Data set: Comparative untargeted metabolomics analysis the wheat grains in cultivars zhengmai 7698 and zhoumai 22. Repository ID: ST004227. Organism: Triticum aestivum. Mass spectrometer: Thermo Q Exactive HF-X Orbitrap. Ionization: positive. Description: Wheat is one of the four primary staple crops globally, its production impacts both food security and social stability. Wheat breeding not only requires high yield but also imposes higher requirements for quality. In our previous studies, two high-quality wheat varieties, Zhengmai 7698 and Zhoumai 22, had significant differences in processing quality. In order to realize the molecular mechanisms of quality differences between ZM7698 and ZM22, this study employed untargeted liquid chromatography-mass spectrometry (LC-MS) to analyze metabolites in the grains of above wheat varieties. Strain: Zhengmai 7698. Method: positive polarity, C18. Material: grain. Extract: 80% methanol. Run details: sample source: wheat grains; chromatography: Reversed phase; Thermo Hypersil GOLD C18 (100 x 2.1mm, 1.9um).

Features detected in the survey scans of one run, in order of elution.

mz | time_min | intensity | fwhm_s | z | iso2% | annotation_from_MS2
525.1216 | 1.38 | 3.4e7 | 3 | 1 | - | C21H26NaO14+
138.0548 | 1.40 | 3.0e8 | 3 | 1 | - |
127.0390 | 1.40 | 2.2e8 | 7 | 1 | - |
116.0708 | 1.40 | 1.2e8 | 5 | 1 | 18 |
145.0495 | 1.40 | 9.2e7 | 7 | 1 | - |
263.1714 | 1.40 | 7.3e7 | 4 | 1 | - |
176.0918 | 1.40 | 6.1e7 | 5 | 1 | - |
109.0287 | 1.40 | 4.2e7 | 6 | 1 | - |
189.1235 | 1.40 | 3.5e7 | 5 | 1 | - |
487.1656 | 1.40 | 3.3e7 | 4 | 1 | - |
205.1184 | 1.40 | 3.2e7 | 5 | 1 | - |
238.0922 | 1.40 | 3.2e7 | 4 | 1 | - | C8H16NO7+
129.0660 | 1.40 | 3.0e7 | 4 | - | - |
191.1027 | 1.40 | 2.9e7 | 5 | - | - |
649.2186 | 1.40 | 2.8e7 | 4 | 1 | - |
308.0906 | 1.41 | 6.0e8 | 5 | 1 | 4 |
146.0923 | 1.41 | 2.2e8 | 4 | 1 | 1 |
348.0702 | 1.41 | 1.3e8 | 5 | 1 | 2 |
325.1128 | 1.41 | 1.2e8 | 6 | 1 | 3 |
465.2078 | 1.41 | 7.5e7 | 5 | 1 | 4 |
268.1040 | 1.41 | 6.9e7 | 5 | 1 | - |
136.0618 | 1.41 | 6.3e7 | 5 | 1 | - |
144.1019 | 1.41 | 5.8e7 | 5 | 1 | - |
162.1125 | 1.41 | 5.5e7 | 8 | 1 | - |
260.1969 | 1.41 | 3.3e7 | 4 | 1 | - |
267.0863 | 1.41 | 2.9e7 | 6 | 1 | - |
229.1546 | 1.42 | 4.3e8 | 6 | 1 | 1 |
199.0601 | 1.42 | 3.0e7 | 10 | 1 | - |
152.0567 | 1.43 | 4.1e7 | 6 | 1 | - |
241.1546 | 1.44 | 1.5e8 | 6 | 1 | - | C12H21N2O3+
460.2022 | 1.45 | 7.1e7 | 5 | 1 | 4 | C17H34NO13+
622.2550 | 1.45 | 6.5e7 | 5 | 1 | 7 |
360.1499 | 1.45 | 3.9e7 | 16 | 1 | - |
644.2393 | 1.45 | 2.8e7 | 9 | 1 | 8 | C25H42NO18+
160.1331 | 1.46 | 2.5e8 | 6 | 1 | - | C8H18NO2+
689.2108 | 1.46 | 5.1e7 | 14 | 1 | 8 |
522.2028 | 1.46 | 4.5e7 | 15 | 1 | 4 |
527.1579 | 1.52 | 3.1e8 | 14 | 1 | 5 |
365.1051 | 1.52 | 2.5e8 | 14 | 1 | 3 |
524.1498 | 1.52 | 3.2e7 | 12 | 2 | - |
443.1232 | 1.55 | 4.3e7 | 12 | 1 | - |
275.9928 | 1.56 | 4.1e7 | 23 | - | - |
396.0349 | 1.56 | 3.6e7 | 17 | 1 | 4 |
136.0757 | 1.56 | 3.5e7 | 9 | 1 | - |
123.0442 | 1.57 | 3.0e7 | 21 | 1 | - |
182.0813 | 1.58 | 6.2e7 | 9 | 1 | - | C9H12NO3+
272.0653 | 1.59 | 3.0e7 | 20 | 2 | - |
146.0924 | 1.71 | 4.8e7 | 4 | - | - |
348.0703 | 1.76 | 3.7e7 | 8 | - | - |
689.2110 | 1.86 | 5.5e7 | 7 | 1 | 8 |
124.0395 | 1.88 | 5.3e7 | 15 | 1 | - |
465.2079 | 1.88 | 3.9e7 | 5 | 1 | 4 |
146.0923 | 1.89 | 2.6e8 | 7 | 1 | - |
308.0908 | 1.99 | 4.0e8 | 8 | 1 | 5 |
132.9584 | 2.01 | 3.0e7 | 40 | - | - |
160.1333 | 2.02 | 6.4e7 | 11 | - | - | C8H18NO2+
160.1333 | 2.07 | 7.7e7 | 3 | - | - |
229.1547 | 2.16 | 2.5e8 | 34 | 1 | 1 | C11H21N2O3+
215.0164 | 2.21 | 4.7e7 | 10 | 1 | 2 |
160.1332 | 2.26 | 1.8e8 | 14 | 1 | - | C8H18NO2+
132.9584 | 2.31 | 2.9e7 | 5 | - | - |
132.9584 | 2.45 | 3.0e7 | 7 | - | - |
163.9767 | 2.65 | 8.7e7 | 179 | 1 | 1 |
149.9611 | 2.65 | 4.2e7 | 9 | 1 | - |
132.9584 | 2.65 | 3.2e7 | 5 | 1 | 10 |
132.9583 | 2.73 | 2.9e7 | 2 | - | - |
132.1020 | 2.78 | 3.2e7 | 7 | - | - |
182.0813 | 2.90 | 4.6e7 | 15 | 1 | - | C9H12NO3+
136.0618 | 3.26 | 2.9e7 | 3 | - | - |
118.0865 | 3.32 | 2.9e7 | 4 | - | - |
136.0618 | 3.34 | 3.0e7 | 4 | - | - |
132.1019 | 3.42 | 1.2e8 | 44 | 1 | - |
136.0618 | 3.53 | 4.9e7 | 11 | - | - |
268.1039 | 3.54 | 1.0e8 | 20 | - | - |
132.9583 | 3.75 | 2.8e7 | 8 | - | - |
132.9583 | 4.04 | 2.9e7 | 12 | - | - |
132.9583 | 4.25 | 2.9e7 | 5 | - | - |
132.9583 | 4.44 | 2.9e7 | 3 | - | - |
132.9583 | 4.50 | 3.1e7 | 4 | - | - |
152.0568 | 4.59 | 3.7e7 | 4 | 1 | - |
132.9583 | 4.59 | 3.5e7 | 5 | - | - |
174.1491 | 4.70 | 3.3e7 | 10 | 1 | - | C9H20NO2+
649.1943 | 4.75 | 5.3e8 | 5 | 1 | 7 |
644.2395 | 4.75 | 1.8e8 | 5 | 1 | 7 | C25H42NO18+
333.0836 | 4.75 | 7.3e7 | 6 | 2 | - |
267.0863 | 4.75 | 6.4e7 | 5 | 1 | 1 | C13H15O6+
681.1314 | 4.75 | 5.5e7 | 5 | 1 | 16 |
207.0653 | 4.75 | 5.0e7 | 5 | 1 | - | C11H11O4+
665.1686 | 4.75 | 3.3e7 | 5 | 1 | 12 |
680.1241 | 4.75 | 3.3e7 | 5 | - | - |
130.1591 | 4.79 | 3.8e7 | 3 | - | - |
679.2055 | 4.80 | 7.9e7 | 5 | 1 | 8 |
487.1422 | 4.80 | 7.1e7 | 5 | 1 | 4 | C19H28NaO13+
171.0653 | 4.80 | 2.8e7 | 5 | 1 | - | C8H11O4+
130.1591 | 4.83 | 4.6e7 | 7 | 1 | - |
374.1082 | 4.86 | 6.4e7 | 5 | 1 | 3 |
265.0796 | 4.89 | 5.8e7 | 5 | 1 | - |
127.0504 | 4.89 | 4.6e7 | 5 | 1 | - |
164.9846 | 4.91 | 5.4e7 | 41 | 1 | - |
120.0809 | 5.00 | 6.3e8 | 5 | 1 | - |
166.0863 | 5.00 | 5.9e8 | 5 | 1 | - |
121.0843 | 5.00 | 6.0e7 | 5 | 1 | - |
345.1307 | 5.01 | 4.0e7 | 5 | 1 | - |
474.1734 | 5.01 | 3.2e7 | 5 | 1 | - |
116.9862 | 5.03 | 3.0e7 | 39 | - | - |
404.1528 | 5.04 | 2.9e7 | 6 | 1 | 3 |
631.1846 | 5.05 | 3.8e7 | 8 | 1 | 8 |
242.0999 | 5.06 | 1.4e8 | 5 | 1 | 1 |
220.1181 | 5.06 | 1.1e8 | 5 | 1 | 1 |
525.3072 | 5.07 | 1.5e8 | 5 | 1 | 6 |
405.2109 | 5.11 | 4.7e7 | 6 | 1 | 3 |
293.1608 | 5.12 | 1.0e8 | 5 | 1 | 2 | C14H21N4O3+
539.3225 | 5.13 | 3.8e8 | 5 | 1 | 7 | C30H43N4O5+
531.1688 | 5.15 | 6.6e7 | 5 | 1 | 5 |
528.1330 | 5.16 | 3.7e7 | 5 | 1 | 5 |
144.0808 | 5.20 | 1.0e8 | 2 | - | - |
277.1660 | 5.20 | 6.1e7 | 5 | 1 | 7 |
130.0652 | 5.21 | 4.0e7 | 2 | 1 | - |
337.1869 | 5.22 | 9.5e7 | 5 | 1 | 2 |
441.1004 | 5.22 | 4.9e7 | 5 | 1 | 4 |
151.0391 | 5.22 | 3.4e7 | 6 | 1 | - |
188.0706 | 5.23 | 3.2e9 | 5 | 1 | - |
205.0972 | 5.23 | 1.5e9 | 5 | 1 | 1 |
146.0600 | 5.23 | 3.9e8 | 5 | 1 | - |
144.0807 | 5.23 | 3.3e8 | 4 | 1 | - |
118.0653 | 5.23 | 3.2e8 | 5 | 1 | - |
159.0917 | 5.23 | 1.6e8 | 5 | 1 | - | C10H11N2+
170.0601 | 5.23 | 1.3e8 | 5 | 1 | - |
132.0808 | 5.23 | 1.1e8 | 5 | 1 | - |
227.0792 | 5.23 | 9.9e7 | 5 | 1 | - |
307.1764 | 5.23 | 8.7e7 | 4 | 1 | - |
143.0730 | 5.23 | 7.7e7 | 5 | 1 | - |
117.0575 | 5.23 | 7.5e7 | 5 | 1 | - |
115.0545 | 5.23 | 5.5e7 | 5 | 1 | - |
142.0652 | 5.23 | 4.6e7 | 5 | 1 | - |
160.0758 | 5.23 | 3.4e7 | 5 | 1 | - |
351.2026 | 5.24 | 2.8e7 | 5 | 1 | - | C17H27N4O4+
515.1738 | 5.26 | 3.9e7 | 5 | 1 | - |
347.1314 | 5.27 | 5.2e7 | 5 | 1 | 3 | C13H24NaO9+
335.1715 | 5.29 | 3.6e7 | 5 | 1 | - |
305.1610 | 5.30 | 6.5e7 | 5 | 1 | 2 | C15H21N4O3+
130.1592 | 5.30 | 2.9e7 | 5 | 1 | - |
565.1556 | 5.32 | 1.9e8 | 5 | 1 | 6 | C26H29O14+
587.1376 | 5.32 | 1.1e8 | 5 | 1 | 7 |
301.1194 | 5.32 | 2.9e7 | 4 | 1 | - |
455.1164 | 5.37 | 4.7e7 | 5 | 1 | - |
373.1110 | 5.40 | 4.7e7 | 4 | 1 | - |
347.1316 | 5.41 | 9.8e7 | 5 | 1 | 3 | C13H24NaO9+
409.1836 | 5.42 | 1.2e8 | 7 | 1 | - |
317.1210 | 5.44 | 1.5e8 | 5 | 1 | 2 | C12H22NaO8+
390.1163 | 5.45 | 5.7e7 | 5 | 1 | - | C17H21NNaO8+
138.0550 | 5.47 | 7.4e7 | 4 | 1 | - |
395.0954 | 5.48 | 4.9e7 | 4 | 1 | - |
375.1266 | 5.49 | 1.1e8 | 5 | 1 | 3 | C14H24NaO10+
409.1111 | 5.50 | 6.1e7 | 5 | 1 | - | C17H22NaO10+
153.0548 | 5.53 | 8.0e7 | 4 | 1 | - |
177.0550 | 5.56 | 4.2e7 | 5 | 1 | - |
207.0656 | 5.58 | 5.6e7 | 15 | 1 | - | C11H11O4+
277.1051 | 5.58 | 4.7e7 | 4 | 1 | - |
415.2670 | 5.60 | 1.4e8 | 8 | 1 | 2 |
247.1308 | 5.60 | 3.7e7 | 8 | 1 | - |
307.1156 | 5.62 | 4.7e7 | 5 | 1 | - |
208.1312 | 5.65 | 4.2e7 | 4 | 1 | - |
413.2512 | 5.67 | 6.2e7 | 30 | 1 | - | C20H38NaO7+
331.1366 | 5.67 | 4.5e7 | 5 | 1 | - | C13H24NaO8+
183.0630 | 5.69 | 1.0e8 | 4 | 1 | - |
219.0995 | 5.69 | 5.8e7 | 5 | 1 | - |
559.3095 | 5.70 | 3.0e7 | 11 | 1 | - |
197.1176 | 5.71 | 4.1e7 | 5 | 1 | - |
263.1257 | 5.72 | 3.1e7 | 5 | 1 | - |
261.1099 | 5.80 | 5.5e7 | 5 | 1 | - |
211.0942 | 5.83 | 8.2e7 | 4 | 1 | - |
197.0786 | 5.86 | 8.0e7 | 4 | 1 | - |
173.0857 | 5.86 | 7.6e7 | 5 | 1 | 4 |
397.2560 | 5.91 | 1.2e8 | 23 | 1 | - | C20H38NaO6+
217.0473 | 5.91 | 7.8e7 | 4 | 1 | - |
163.0390 | 5.91 | 4.0e7 | 4 | 1 | - |
631.3300 | 5.91 | 3.0e7 | 6 | 1 | 7 |
399.2715 | 5.92 | 2.6e8 | 7 | 1 | 2 |
185.1149 | 5.92 | 1.2e8 | 4 | 1 | - |
411.2355 | 5.92 | 3.4e7 | 27 | - | - |
545.3299 | 5.96 | 5.0e7 | 7 | 1 | 6 |
543.3141 | 5.97 | 6.4e7 | 11 | 1 | - | C26H48NaO10+
116.9861 | 6.00 | 3.4e7 | 14 | - | - |
236.1622 | 6.03 | 4.1e7 | 4 | 1 | - |
615.3350 | 6.03 | 2.9e7 | 6 | 1 | - |
149.0123 | 6.05 | 6.3e7 | 47 | - | - |
116.9861 | 6.05 | 3.6e7 | 3 | - | - |
529.3349 | 6.08 | 3.5e7 | 5 | 1 | 5 |
149.0121 | 6.09 | 6.3e7 | 3 | - | - |
116.9861 | 6.09 | 3.5e7 | 3 | - | - |
363.1777 | 6.09 | 3.3e7 | 5 | 1 | - |
379.2455 | 6.12 | 3.9e7 | 35 | 1 | - |
395.2404 | 6.15 | 6.7e7 | 24 | - | - | C20H36NaO6+
203.1044 | 6.15 | 3.8e7 | 4 | 1 | - |
401.2875 | 6.18 | 3.0e7 | 12 | 1 | - |
241.1411 | 6.20 | 4.0e7 | 4 | 1 | - |
227.1254 | 6.21 | 1.4e8 | 4 | 1 | - |
351.2141 | 6.21 | 4.9e7 | 12 | 1 | - |
383.2765 | 6.25 | 2.6e8 | 6 | 1 | 3 |
381.2607 | 6.28 | 3.2e8 | 7 | 1 | - |
149.0121 | 6.28 | 7.6e7 | 12 | - | - |
355.2454 | 6.28 | 4.0e7 | 4 | 1 | - |
527.3191 | 6.28 | 3.7e7 | 18 | 1 | - | C26H48NaO9+
245.0784 | 6.30 | 8.7e7 | 4 | 1 | - |
525.3033 | 6.30 | 4.9e7 | 9 | 1 | - | C26H46NaO9+
245.1148 | 6.33 | 5.2e7 | 4 | 1 | - |
282.2039 | 6.33 | 4.9e7 | 4 | 1 | - |
353.2297 | 6.34 | 5.4e7 | 8 | 1 | - |
116.9861 | 6.34 | 4.6e7 | 17 | - | - |
379.2953 | 6.36 | 4.6e7 | 4 | 1 | - | C22H39N2O3+
398.2409 | 6.37 | 1.5e9 | 5 | 1 | 3 |
376.2591 | 6.37 | 5.6e8 | 5 | 1 | 3 | C21H34N3O3+
135.0804 | 6.37 | 1.2e8 | 2 | 1 | - |
773.4931 | 6.38 | 9.7e7 | 3 | 1 | 13 |
393.2858 | 6.38 | 4.9e7 | 5 | 1 | - |
784.4137 | 6.38 | 4.8e7 | 3 | 1 | 15 |
409.1616 | 6.39 | 3.0e9 | 6 | 1 | 4 |
387.1798 | 6.39 | 5.0e8 | 5 | 1 | 4 |
795.3345 | 6.39 | 1.8e8 | 5 | 1 | 14 |
404.2066 | 6.39 | 7.2e7 | 6 | 1 | 5 | C22H30NO6+
471.1325 | 6.39 | 5.4e7 | 5 | 1 | 5 |
105.0701 | 6.39 | 3.0e7 | 2 | 1 | - |
425.1357 | 6.42 | 1.9e8 | 8 | 1 | 7 |
158.1540 | 6.46 | 3.0e7 | 4 | 1 | - | C9H20NO+
264.1934 | 6.48 | 7.8e7 | 4 | 1 | - |
149.0121 | 6.53 | 1.0e8 | 15 | - | - |
379.2954 | 6.54 | 5.8e7 | 4 | 1 | 2 | C22H39N2O3+
401.2775 | 6.54 | 4.9e7 | 4 | 1 | - |
333.1670 | 6.59 | 6.4e7 | 4 | 1 | - |
318.2999 | 6.61 | 3.6e8 | 5 | 1 | 2 |
362.3262 | 6.61 | 9.4e7 | 4 | 1 | 2 |
340.2821 | 6.61 | 7.1e7 | 4 | 1 | - |
183.0806 | 6.61 | 3.0e7 | 4 | 1 | - | C13H11O+
274.2738 | 6.62 | 1.3e9 | 5 | 1 | 2 |
259.0940 | 6.62 | 1.7e8 | 4 | 1 | 1 |
296.2559 | 6.62 | 1.2e8 | 5 | 1 | 2 |
333.2034 | 6.62 | 8.5e7 | 5 | 1 | 2 |
163.0390 | 6.62 | 4.5e7 | 3 | 1 | - |
149.0121 | 6.65 | 1.0e8 | 11 | - | - |
335.2193 | 6.66 | 3.6e7 | 5 | 1 | - |
331.1879 | 6.68 | 5.4e7 | 5 | 1 | - |
230.2479 | 6.70 | 6.9e7 | 4 | 1 | - |
119.0857 | 6.71 | 1.1e8 | 5 | 1 | - |
432.2380 | 6.71 | 7.2e7 | 5 | 1 | 5 |
437.1928 | 6.72 | 2.8e9 | 5 | 1 | 5 |
415.2110 | 6.72 | 5.5e8 | 5 | 1 | 5 |
288.2894 | 6.72 | 3.6e8 | 4 | 1 | 2 |
851.3971 | 6.72 | 1.7e8 | 5 | 1 | 18 |
149.0961 | 6.72 | 8.6e7 | 5 | 1 | - |
499.1636 | 6.72 | 4.8e7 | 5 | 1 | 5 |
453.1670 | 6.73 | 2.4e8 | 8 | 1 | 6 |
287.1617 | 6.76 | 3.1e7 | 4 | 1 | - |
116.9861 | 6.78 | 6.2e7 | 27 | - | - |
244.2636 | 6.83 | 2.9e7 | 4 | 1 | - | C15H34NO+
195.1018 | 6.85 | 4.6e7 | 4 | 1 | - |
167.0704 | 6.85 | 3.1e7 | 4 | 1 | - |
239.1618 | 6.88 | 1.1e8 | 4 | 1 | 1 |
288.2895 | 6.89 | 3.3e8 | 4 | 1 | 2 |
310.2716 | 6.89 | 3.2e7 | 4 | 1 | - |
411.2716 | 6.90 | 5.7e7 | 5 | 1 | 3 |
337.2346 | 6.91 | 1.9e8 | 4 | 1 | 2 |
251.1253 | 6.94 | 7.1e8 | 4 | 1 | 1 |
304.2846 | 6.94 | 4.9e7 | 4 | 1 | - |
229.1436 | 6.95 | 3.2e7 | 4 | 1 | - | C12H21O4+
172.1696 | 6.96 | 1.3e8 | 4 | 1 | - |
194.1517 | 6.96 | 4.4e7 | 4 | 1 | - |
381.2611 | 7.02 | 4.3e7 | 5 | 1 | - | C20H38NaO5+
433.3441 | 7.04 | 3.4e7 | 34 | 1 | - |
292.2247 | 7.05 | 3.8e7 | 4 | 1 | - |
337.0749 | 7.07 | 4.7e7 | 6 | 1 | 13 |
515.2629 | 7.11 | 1.3e8 | 4 | 1 | 5 |
149.0121 | 7.14 | 1.2e8 | 24 | - | - |
316.3211 | 7.16 | 3.2e7 | 7 | 1 | - | C19H42NO2+
335.2193 | 7.17 | 4.3e7 | 7 | 1 | - |
337.2348 | 7.20 | 8.0e7 | 4 | 1 | 2 |
316.2246 | 7.25 | 7.2e7 | 16 | 1 | - | C18H31NNaO2+
235.1693 | 7.25 | 6.3e7 | 4 | 1 | - |
316.3208 | 7.29 | 1.5e8 | 4 | 1 | 2 | C19H42NO2+
249.1849 | 7.30 | 3.0e7 | 4 | 1 | - |
267.1930 | 7.33 | 3.0e7 | 4 | 1 | - |
267.1565 | 7.34 | 1.5e8 | 5 | 1 | 1 |
316.2846 | 7.34 | 8.0e7 | 5 | 1 | 2 |
338.2664 | 7.34 | 6.7e7 | 5 | 1 | 2 |
334.2351 | 7.34 | 6.5e7 | 9 | 1 | 2 |
186.1854 | 7.34 | 4.4e7 | 4 | 1 | - |
149.0121 | 7.42 | 1.2e8 | 22 | - | - |
301.1408 | 7.46 | 6.0e8 | 9 | 1 | 2 |
267.1931 | 7.47 | 2.9e7 | 4 | 1 | - |
316.3209 | 7.49 | 1.1e8 | 4 | 1 | 2 | C19H42NO2+
300.2897 | 7.49 | 5.2e7 | 12 | 1 | - |
322.2716 | 7.49 | 5.0e7 | 4 | 1 | - |
393.2611 | 7.49 | 4.5e7 | 5 | 1 | 3 |
320.2557 | 7.53 | 3.2e8 | 6 | 1 | 2 |
280.2635 | 7.53 | 3.5e7 | 7 | 1 | 3 |
116.9861 | 7.54 | 6.9e7 | 76 | - | - |
317.2087 | 7.54 | 6.8e7 | 5 | 1 | 2 |
149.0233 | 7.54 | 4.7e7 | 9 | 1 | - |
163.0390 | 7.54 | 4.2e7 | 9 | 1 | - |
281.1724 | 7.56 | 3.1e7 | 9 | 1 | - |
340.2819 | 7.62 | 2.8e8 | 4 | 1 | 2 |
318.2999 | 7.63 | 4.2e8 | 4 | 1 | 2 |
319.2435 | 7.67 | 1.5e8 | 9 | 1 | 1 |
278.2478 | 7.67 | 4.6e7 | 8 | - | - | C18H32NO+
296.2584 | 7.68 | 4.9e7 | 8 | 1 | 2 | C18H34NO2+
336.2507 | 7.69 | 8.4e7 | 8 | 1 | 2 |
411.0936 | 7.71 | 4.7e7 | 5 | 1 | 16 |
318.2401 | 7.72 | 7.3e8 | 9 | - | - | C18H33NNaO2+
200.2009 | 7.77 | 2.9e8 | 4 | 1 | 1 |
320.2557 | 7.77 | 2.2e8 | 6 | 1 | 2 |
222.1828 | 7.77 | 1.6e8 | 4 | 1 | 1 |
317.2085 | 7.79 | 1.2e8 | 5 | 1 | - |
330.3365 | 7.81 | 5.5e7 | 4 | 1 | 2 | C20H44NO2+
319.2241 | 7.87 | 1.7e8 | 5 | 1 | 2 |
279.2318 | 7.87 | 5.1e7 | 5 | 1 | 2 | C18H31O2+
341.2063 | 7.87 | 3.5e7 | 5 | 1 | - |
324.2872 | 7.89 | 1.7e8 | 4 | 1 | 2 |
302.3051 | 7.89 | 1.5e8 | 4 | 1 | 2 |
284.2947 | 7.89 | 4.6e7 | 4 | 1 | 3 |
286.3103 | 7.90 | 3.9e7 | 5 | 1 | - |
295.2246 | 7.91 | 3.4e7 | 5 | 1 | - |
425.2140 | 7.95 | 2.9e8 | 5 | 1 | 4 |
311.1261 | 7.95 | 6.5e7 | 5 | 1 | 4 |
738.5485 | 7.96 | 4.1e7 | 43 | 1 | 11 |
309.2034 | 7.97 | 8.4e7 | 4 | 1 | 2 |
242.2841 | 7.98 | 6.0e7 | 4 | 1 | - | C16H36N+
149.0120 | 7.99 | 1.1e8 | 6 | - | - |
293.2086 | 7.99 | 4.3e7 | 4 | 1 | - |
297.2035 | 8.02 | 5.5e7 | 5 | 1 | - |
597.4123 | 8.03 | 1.0e8 | 22 | 1 | 9 |
248.1985 | 8.12 | 5.6e7 | 5 | 1 | - |
226.2166 | 8.12 | 3.0e7 | 5 | 1 | - |
295.2244 | 8.15 | 7.9e7 | 4 | 1 | 2 |
320.2557 | 8.20 | 2.9e8 | 6 | 1 | 2 |
699.3561 | 8.20 | 4.8e7 | 5 | 1 | 9 |
395.2768 | 8.20 | 4.4e7 | 5 | 1 | - |
378.3447 | 8.21 | 2.9e7 | 19 | - | - |
149.0121 | 8.24 | 1.1e8 | 6 | - | - |
377.3412 | 8.24 | 1.1e8 | 19 | - | - | C25H45O2+
116.9861 | 8.24 | 6.4e7 | 50 | - | - |
298.2141 | 8.25 | 4.7e7 | 7 | 1 | 2 |
346.2716 | 8.29 | 3.0e7 | 7 | 1 | - |
321.2398 | 8.32 | 2.7e8 | 4 | 1 | 2 |
319.2243 | 8.32 | 9.2e7 | 8 | 1 | 2 |
343.2220 | 8.32 | 6.2e7 | 4 | 1 | 2 |
348.2873 | 8.33 | 4.0e7 | 11 | 1 | 3 |
149.0121 | 8.35 | 1.1e8 | 7 | - | - |
149.0121 | 8.40 | 1.0e8 | 4 | - | - |
358.3678 | 8.44 | 6.0e7 | 5 | 1 | 3 | C22H48NO2+
485.1124 | 8.44 | 3.8e7 | 4 | 1 | 25 |
701.3716 | 8.49 | 2.5e8 | 5 | 1 | 9 |
274.2139 | 8.50 | 2.7e8 | 11 | 1 | 2 |
537.3033 | 8.50 | 8.0e7 | 5 | 1 | 7 |
252.2322 | 8.50 | 7.3e7 | 10 | 1 | 2 |
149.0121 | 8.54 | 1.0e8 | 5 | - | - |
314.3417 | 8.55 | 5.8e7 | 4 | 1 | 3 |
149.0121 | 8.61 | 9.9e7 | 5 | - | - |
270.3154 | 8.62 | 1.5e8 | 4 | 1 | 2 | C18H40N+
490.2902 | 8.63 | 3.5e7 | 5 | 1 | 5 |
874.5534 | 8.64 | 5.0e7 | 48 | 1 | 15 |
806.5655 | 8.65 | 3.6e8 | 49 | 1 | 13 |
540.3058 | 8.65 | 2.2e8 | 5 | 1 | 5 | C26H48NNaO7P+
518.3240 | 8.65 | 1.6e8 | 5 | 1 | 5 |
778.5354 | 8.65 | 3.4e7 | 31 | 1 | - | C42H78NNaO8P+
780.5506 | 8.65 | 3.0e7 | 53 | 1 | - | C42H80NO8P [M+Na]+
756.5535 | 8.65 | 2.9e7 | 36 | 1 | - | PC 34:3, C42H78NO8P [M+H]+
701.3712 | 8.67 | 8.8e8 | 5 | 1 | 10 |
359.1719 | 8.67 | 4.7e7 | 5 | 2 | - |
250.2139 | 8.69 | 5.9e8 | 5 | 1 | 1 |
228.2321 | 8.70 | 8.4e8 | 5 | 1 | 1 | C14H30NO+
286.3104 | 8.71 | 4.9e7 | 4 | 1 | - | C18H40NO+
149.0121 | 8.73 | 9.6e7 | 9 | - | - |
262.2141 | 8.74 | 6.6e7 | 5 | 1 | - |
500.2745 | 8.75 | 7.0e7 | 5 | 1 | 5 |
478.2928 | 8.75 | 4.1e7 | 5 | 1 | 5 |
240.2322 | 8.75 | 3.9e7 | 5 | 1 | - |
337.2735 | 8.75 | 2.8e7 | 11 | 1 | - | C21H37O3+
627.3348 | 8.76 | 4.7e7 | 6 | 1 | 8 | C30H52NaO12+
321.2399 | 8.80 | 3.8e7 | 4 | 1 | - |
539.3185 | 8.83 | 2.9e8 | 5 | 1 | 6 |
937.5851 | 8.83 | 6.0e7 | 25 | 1 | - |
226.9515 | 8.84 | 3.0e7 | 125 | 1 | - |
794.6112 | 8.85 | 4.4e7 | 38 | 1 | 14 | C44H85NNaO9+
300.2294 | 8.86 | 8.1e8 | 9 | 1 | 2 |
278.2476 | 8.86 | 1.9e8 | 8 | 1 | 2 |
149.0121 | 8.87 | 9.3e7 | 22 | - | - |
261.2212 | 8.87 | 4.7e7 | 8 | 1 | - | C18H29O+
325.2346 | 8.92 | 5.6e8 | 5 | 1 | 2 |
276.2295 | 8.93 | 2.2e9 | 9 | 1 | 1 |
254.2476 | 8.93 | 1.3e9 | 9 | 1 | 2 | C16H32NO+
338.2000 | 8.93 | 7.5e7 | 9 | 1 | - |
237.2213 | 8.93 | 5.4e7 | 9 | 1 | - |
529.4703 | 8.93 | 4.1e7 | 4 | 1 | - |
219.2107 | 8.93 | 3.1e7 | 9 | 1 | - |
507.4884 | 8.93 | 2.9e7 | 4 | 1 | - | C32H63N2O2+
375.2504 | 8.94 | 1.3e8 | 5 | 1 | 4 |
277.2145 | 8.94 | 3.0e7 | 4 | 1 | - | C18H29O2+
542.3213 | 8.95 | 5.0e8 | 5 | 1 | 5 |
500.2744 | 8.95 | 3.8e8 | 5 | 1 | 5 |
520.3395 | 8.95 | 3.7e8 | 5 | 1 | 5 |
